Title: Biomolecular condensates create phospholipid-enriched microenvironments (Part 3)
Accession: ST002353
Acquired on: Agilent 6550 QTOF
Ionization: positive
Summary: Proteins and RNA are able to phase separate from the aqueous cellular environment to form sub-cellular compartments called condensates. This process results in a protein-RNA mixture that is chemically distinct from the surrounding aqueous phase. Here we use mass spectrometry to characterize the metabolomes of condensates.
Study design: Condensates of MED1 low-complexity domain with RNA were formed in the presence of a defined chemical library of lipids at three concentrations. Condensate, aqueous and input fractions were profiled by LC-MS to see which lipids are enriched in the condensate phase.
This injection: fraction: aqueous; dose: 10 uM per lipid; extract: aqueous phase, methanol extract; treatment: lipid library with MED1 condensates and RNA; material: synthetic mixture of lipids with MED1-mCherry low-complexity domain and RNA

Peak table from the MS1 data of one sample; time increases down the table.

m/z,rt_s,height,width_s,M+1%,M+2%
211.180,664,1.4e4,7,-,-
310.261,665,4.0e4,11,-,-
176.139,669,2.3e4,37,-,-
279.206,670,1.9e4,19,-,-
570.360,671,3.1e4,16,49,-
202.083,672,1.3e4,6,-,-
131.081,672,1.2e4,9,-,-
201.087,673,1.9e4,158,-,-
178.104,675,2.6e4,7,-,-
473.265,678,1.7e4,151,-,-
191.103,681,4.0e4,10,-,-
592.373,683,3.2e4,16,65,-
129.066,683,1.1e4,9,-,-
158.154,686,2.2e4,34,-,-
208.046,694,1.7e4,14,-,-
336.236,694,1.1e4,28,-,-
461.359,695,1.5e4,142,-,-
179.019,695,1.1e4,7,-,-
614.386,697,3.3e4,16,64,-
215.150,703,2.7e4,14,-,-
143.081,703,2.0e4,235,-,-
184.073,706,3.5e4,11,-,-
684.235,707,1.2e4,6,-,-
636.399,710,3.0e4,16,61,-
278.193,711,2.2e4,68,-,-
279.206,712,1.6e4,140,-,-
60.062,716,9.1e3,18,-,-
367.094,718,3.3e4,143,-,-
367.171,721,9.0e3,9,-,-
102.055,723,3.0e4,12,-,-
658.413,723,2.5e4,17,70,-
60.044,723,1.6e4,165,-,-
173.092,724,4.3e4,132,-,-
131.081,724,2.6e4,130,-,-
159.076,724,2.0e4,15,-,-
343.111,724,1.7e4,140,-,-
379.183,724,1.5e4,98,-,-
247.140,724,1.0e4,10,-,-
235.139,724,1.0e4,5,-,-
176.139,724,1.0e4,7,-,-
